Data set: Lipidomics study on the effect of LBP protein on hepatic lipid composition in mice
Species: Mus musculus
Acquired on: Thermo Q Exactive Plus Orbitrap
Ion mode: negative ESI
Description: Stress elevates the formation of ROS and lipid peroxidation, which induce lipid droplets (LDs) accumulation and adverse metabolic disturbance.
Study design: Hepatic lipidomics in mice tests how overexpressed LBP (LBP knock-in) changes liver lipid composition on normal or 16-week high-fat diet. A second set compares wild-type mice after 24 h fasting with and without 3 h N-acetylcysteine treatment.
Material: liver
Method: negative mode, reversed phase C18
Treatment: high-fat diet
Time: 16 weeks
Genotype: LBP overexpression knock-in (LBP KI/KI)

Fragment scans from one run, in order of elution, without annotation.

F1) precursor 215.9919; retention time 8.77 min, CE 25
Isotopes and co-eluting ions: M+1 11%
215.9915:100.0; 144.0071:2.0

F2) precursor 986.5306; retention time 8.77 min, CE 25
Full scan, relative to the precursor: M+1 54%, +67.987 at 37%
112.9838:100.0; 180.9711:7.6

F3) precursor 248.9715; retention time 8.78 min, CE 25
248.9713:100.0; 112.9838:58.9; 180.9105:12.0; 136.9081:2.6

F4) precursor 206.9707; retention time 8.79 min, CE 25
162.9809:100.0; 206.9707:46.9; 118.9912:13.3

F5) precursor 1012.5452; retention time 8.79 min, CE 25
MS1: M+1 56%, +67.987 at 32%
112.9838:100.0; 180.9713:6.1

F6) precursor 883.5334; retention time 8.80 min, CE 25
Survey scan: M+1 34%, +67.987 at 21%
112.9838:100.0; 687.5399:14.9; 599.3170:13.2; 883.5400:9.2; 180.9714:9.2

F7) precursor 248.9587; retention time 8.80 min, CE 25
112.9838:100.0; 180.9107:23.2

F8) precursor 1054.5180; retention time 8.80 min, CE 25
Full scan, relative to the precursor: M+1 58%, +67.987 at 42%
112.9839:100.0; 180.9715:12.9; 110.9250:6.2; 248.9569:6.1; 120.9641:6.1; 485.9446:5.7; 311.0068:5.6; 432.2353:5.6; 136.9090:5.0; 241.7495:4.8

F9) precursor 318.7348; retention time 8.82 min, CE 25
318.7349:100.0; 174.9542:3.0; 110.9220:2.5; 286.2280:2.3

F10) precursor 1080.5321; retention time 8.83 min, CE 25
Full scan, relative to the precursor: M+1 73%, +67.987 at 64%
112.9838:100.0; 180.9713:7.5; 248.8975:7.5; 248.9583:5.7; 113.0871:4.2; 597.0024:4.2; 102.8666:4.2

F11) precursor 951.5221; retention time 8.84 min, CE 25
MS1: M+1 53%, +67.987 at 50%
112.9838:100.0; 180.9713:12.9; 248.9583:9.4; 687.5337:4.0

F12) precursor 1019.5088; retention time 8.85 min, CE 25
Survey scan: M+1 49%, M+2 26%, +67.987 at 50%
112.9838:100.0; 248.9581:34.8; 180.9715:24.7; 248.8980:7.5; 110.9739:7.3; 186.9283:5.1; 182.1565:4.8; 203.1603:4.5; 348.6914:4.4; 116.9516:4.3; 514.1971:4.2; 185.8470:4.1; 76.1100:4.1

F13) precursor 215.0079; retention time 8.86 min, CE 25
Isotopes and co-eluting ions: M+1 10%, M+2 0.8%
215.0079:100.0; 215.0572:0.7; 214.9594:0.6; 214.9690:0.5

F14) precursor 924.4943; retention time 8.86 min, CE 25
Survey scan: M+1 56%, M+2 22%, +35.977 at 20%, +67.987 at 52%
856.5069:100.0; 283.2627:29.0; 546.2791:28.8; 419.2545:28.8; 152.9938:19.4; 924.4959:17.1; 769.4734:13.0; 327.2311:6.5; 590.2523:6.2; 463.2197:6.0; 262.0069:5.8; 468.4619:4.0

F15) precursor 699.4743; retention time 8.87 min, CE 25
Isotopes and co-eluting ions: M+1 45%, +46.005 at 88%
699.4741:100.0; 230.2159:3.0; 530.3602:2.0; 484.2346:1.9; 88.9164:1.8; 120.0879:1.7; 111.9436:1.5

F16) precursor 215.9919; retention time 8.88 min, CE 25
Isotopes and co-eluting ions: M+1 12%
215.9916:100.0; 144.0070:2.1; 172.0018:0.5

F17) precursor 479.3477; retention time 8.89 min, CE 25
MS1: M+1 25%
479.3503:100.0; 110.9383:57.6; 144.8973:48.5; 464.1588:41.5; 256.0680:41.0

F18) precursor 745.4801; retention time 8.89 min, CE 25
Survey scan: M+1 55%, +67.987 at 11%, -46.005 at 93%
699.4746:100.0; 575.5057:4.1

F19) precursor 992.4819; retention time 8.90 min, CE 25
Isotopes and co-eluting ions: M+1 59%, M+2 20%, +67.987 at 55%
856.5081:100.0; 924.4959:55.9; 419.2543:23.5; 546.2776:20.6; 283.2632:19.9; 152.9947:10.7; 110.9300:7.8; 769.4669:7.6; 112.9841:7.0; 452.4935:6.4; 132.8345:6.1

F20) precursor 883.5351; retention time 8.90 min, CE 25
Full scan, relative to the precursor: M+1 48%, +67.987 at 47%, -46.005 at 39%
112.9838:100.0; 687.5392:12.4; 180.9711:9.5; 883.5430:4.7

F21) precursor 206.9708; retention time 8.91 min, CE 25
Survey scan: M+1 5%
162.9810:100.0; 206.9707:45.1; 118.9911:15.0

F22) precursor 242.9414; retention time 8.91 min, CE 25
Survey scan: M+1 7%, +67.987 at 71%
174.9542:100.0; 146.9593:27.6

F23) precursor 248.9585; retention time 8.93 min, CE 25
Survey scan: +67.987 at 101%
112.9838:100.0; 180.9106:25.6; 136.9078:4.0

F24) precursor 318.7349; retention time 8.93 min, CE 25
318.7349:100.0; 174.9550:2.1; 138.9051:1.7; 112.9838:1.2; 182.8941:1.2; 271.8995:1.1; 289.2898:1.1; 287.1100:1.1; 126.0382:1.0; 269.0082:1.0

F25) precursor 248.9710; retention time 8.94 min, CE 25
248.9714:100.0; 112.9838:75.7; 180.9107:18.7

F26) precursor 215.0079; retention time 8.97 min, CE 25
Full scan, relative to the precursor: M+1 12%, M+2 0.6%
215.0079:100.0; 215.0567:0.9; 215.0470:0.6; 214.9590:0.6; 215.1267:0.5

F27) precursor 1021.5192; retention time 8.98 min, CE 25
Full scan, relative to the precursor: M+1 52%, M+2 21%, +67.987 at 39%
885.5454:100.0; 303.2301:17.9; 241.0102:14.8; 283.2630:12.9; 581.3052:11.6; 419.2534:9.4; 885.7441:5.3; 152.9939:4.5

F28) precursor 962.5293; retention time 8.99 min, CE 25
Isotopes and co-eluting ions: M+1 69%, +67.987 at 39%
112.9838:100.0; 180.9713:7.1

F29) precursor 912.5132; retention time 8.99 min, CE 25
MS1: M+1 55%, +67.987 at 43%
112.9837:100.0; 126.9035:79.1; 536.5607:20.5; 129.9745:19.2

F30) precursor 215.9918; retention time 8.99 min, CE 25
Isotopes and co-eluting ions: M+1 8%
215.9918:100.0; 144.0072:2.1

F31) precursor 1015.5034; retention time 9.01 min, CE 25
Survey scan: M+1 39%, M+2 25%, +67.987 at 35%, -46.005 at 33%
417.0096:100.0; 398.9983:30.0; 683.2661:26.2; 703.2339:18.4; 371.0042:14.6; 657.2299:12.2; 236.9476:11.0; 609.0580:10.2; 389.9713:10.2; 168.0356:10.2; 254.9560:9.8; 310.7395:9.7

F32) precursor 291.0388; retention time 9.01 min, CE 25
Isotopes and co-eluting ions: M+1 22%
291.0392:100.0; 218.3751:3.1; 168.4925:3.0; 157.1376:2.8; 92.8242:2.6

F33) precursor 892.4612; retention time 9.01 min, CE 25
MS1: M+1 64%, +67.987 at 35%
892.4693:100.0; 536.2250:81.4; 659.7436:31.2; 423.0036:24.2; 457.1891:23.6; 158.8754:22.6; 534.5051:21.6; 249.1579:21.4

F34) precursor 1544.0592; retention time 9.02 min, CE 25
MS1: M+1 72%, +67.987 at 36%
327.2305:100.0; 762.5012:85.4; 255.2314:68.9; 283.2407:39.8; 452.2747:17.2; 301.5198:10.4; 301.5580:10.1; 762.6487:7.3; 1382.2172:6.2; 559.2678:6.1; 140.0107:5.6; 123.9366:5.3; 76.0886:4.8

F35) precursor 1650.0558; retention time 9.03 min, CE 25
885.5442:100.0; 303.2309:22.8; 241.0099:18.3; 283.2625:17.3; 419.2547:11.5; 886.5485:8.3; 301.5503:7.3; 581.3046:7.3; 152.9936:5.0; 98.3930:4.3

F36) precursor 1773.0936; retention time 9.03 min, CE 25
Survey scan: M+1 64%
885.5445:100.0; 303.2309:20.8; 283.2622:19.2; 241.0099:18.9; 419.2538:12.3; 581.3065:8.5; 886.5489:5.7; 152.9938:5.0

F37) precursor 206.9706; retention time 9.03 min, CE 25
162.9809:100.0; 206.9707:43.0; 118.9911:14.6; 121.0277:7.3

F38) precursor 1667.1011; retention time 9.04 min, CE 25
885.5457:100.0; 303.2310:23.7; 283.2621:22.2; 241.0103:19.7; 581.3074:12.0; 419.2539:11.3; 152.9937:5.8; 223.0002:5.1; 229.4250:4.6; 98.3938:4.4

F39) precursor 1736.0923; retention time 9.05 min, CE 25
885.5447:100.0; 303.2305:19.4; 241.0099:18.1; 283.2626:16.8; 419.2553:10.7; 581.3066:7.0; 301.5344:5.4

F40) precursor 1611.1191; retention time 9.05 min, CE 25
303.2306:100.0; 767.5380:61.6; 304.2339:49.7; 255.2309:42.8; 766.5359:37.7; 768.5422:37.5; 256.2347:15.4; 305.2380:10.4; 480.3072:6.2; 259.2418:5.4; 481.3093:4.9

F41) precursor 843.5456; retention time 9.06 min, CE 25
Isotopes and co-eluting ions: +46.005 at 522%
301.5527:100.0; 759.0192:37.0; 206.0887:35.4; 97.7315:30.3; 405.2930:30.0; 117.2287:25.2

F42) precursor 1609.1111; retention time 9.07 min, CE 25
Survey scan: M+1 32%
303.2306:100.0; 766.5348:79.2; 255.2308:36.2; 480.3065:10.1; 767.5428:5.6; 259.2408:5.5

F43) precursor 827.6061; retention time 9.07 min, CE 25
303.2305:100.0; 304.2339:71.7; 767.5375:70.5; 255.2307:38.6; 256.2339:23.1; 480.3062:8.2; 481.3112:6.8; 259.2411:6.5; 168.0412:4.3

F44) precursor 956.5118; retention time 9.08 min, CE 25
174.9539:100.0; 146.9590:33.7; 888.5490:18.4; 887.5522:11.1; 241.0099:5.4; 304.2354:4.7; 118.9636:4.1

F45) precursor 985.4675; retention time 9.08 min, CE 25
673.2012:100.0; 653.2338:90.5; 96.9580:88.7; 985.4611:86.8; 685.2236:80.7; 312.9380:71.3; 887.5406:49.2; 386.9738:44.6; 94.0394:39.6; 918.7535:36.2; 665.8801:34.3; 303.2315:33.6; 166.0443:33.1; 92.0331:30.6; 203.0614:29.9

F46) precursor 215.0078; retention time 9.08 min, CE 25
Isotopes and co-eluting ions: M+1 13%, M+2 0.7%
215.0076:100.0; 214.9587:0.9; 214.9685:0.6; 215.0563:0.6

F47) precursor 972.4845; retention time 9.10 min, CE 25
146.9368:100.0; 190.9267:49.7; 102.9468:38.8; 96.9582:15.2; 164.9458:7.6; 314.8105:7.4; 345.1572:7.1; 420.0051:6.9; 391.0406:6.0; 126.0010:6.0

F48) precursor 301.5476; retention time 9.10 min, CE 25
301.5518:100.0; 217.0841:37.5; 84.8287:30.2; 76.6632:26.9

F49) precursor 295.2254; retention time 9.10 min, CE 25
295.2253:100.0; 158.9767:11.2; 168.0264:4.2; 148.1181:3.8; 132.8341:3.7; 111.1071:3.6

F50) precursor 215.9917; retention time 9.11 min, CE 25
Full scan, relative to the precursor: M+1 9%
215.9916:100.0; 144.0072:2.1

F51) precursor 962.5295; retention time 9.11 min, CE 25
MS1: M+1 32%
112.9838:100.0; 180.9705:7.4

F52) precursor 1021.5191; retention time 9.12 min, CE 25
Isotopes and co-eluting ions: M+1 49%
885.5450:100.0; 241.0094:22.8; 303.2296:17.8; 419.2562:14.2; 283.2622:13.5; 581.3065:11.5; 168.0458:6.2; 452.1793:5.8; 526.9061:5.0; 91.9123:5.0

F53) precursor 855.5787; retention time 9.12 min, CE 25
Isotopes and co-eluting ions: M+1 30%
304.2339:100.0; 303.2308:66.7; 795.5601:64.2; 305.2369:48.5; 282.2496:36.9; 281.2465:26.1; 283.2537:23.6; 794.5557:15.9; 306.2393:13.3; 168.0404:9.9; 96.9583:7.2; 508.3318:7.1; 260.2459:6.1; 361.3863:5.4; 507.3228:5.1; 323.7845:4.7; 128.1168:4.4

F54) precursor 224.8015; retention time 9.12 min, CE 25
224.8015:100.0; 126.9031:6.3

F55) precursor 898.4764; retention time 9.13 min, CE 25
327.2315:100.0; 762.4965:87.5; 255.2312:52.6; 112.9838:33.7; 110.9316:22.8; 452.2765:21.9; 371.3425:21.2; 218.1209:19.6

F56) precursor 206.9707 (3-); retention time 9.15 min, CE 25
162.9808:100.0; 206.9705:55.7; 118.9911:12.1

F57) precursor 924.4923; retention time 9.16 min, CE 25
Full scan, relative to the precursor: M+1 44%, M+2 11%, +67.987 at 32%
327.2302:100.0; 788.5195:94.2; 281.2463:53.8; 283.2386:22.7; 112.9840:20.5; 478.2904:18.6; 856.4957:13.5; 920.2059:5.4; 460.2781:5.3; 90.8908:4.8; 170.2207:4.7

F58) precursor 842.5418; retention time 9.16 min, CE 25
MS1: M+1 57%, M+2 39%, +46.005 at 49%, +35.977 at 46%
303.2306:100.0; 792.5507:50.5; 281.2470:30.8; 506.3210:10.9; 259.2414:6.5; 292.0999:4.6; 768.0889:4.4; 168.2103:4.0

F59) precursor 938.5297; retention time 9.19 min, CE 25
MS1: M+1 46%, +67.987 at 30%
112.9838:100.0; 180.9714:7.6

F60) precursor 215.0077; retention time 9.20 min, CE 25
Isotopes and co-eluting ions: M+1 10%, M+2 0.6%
215.0078:100.0; 215.0565:0.8; 214.9590:0.6; 215.1274:0.5
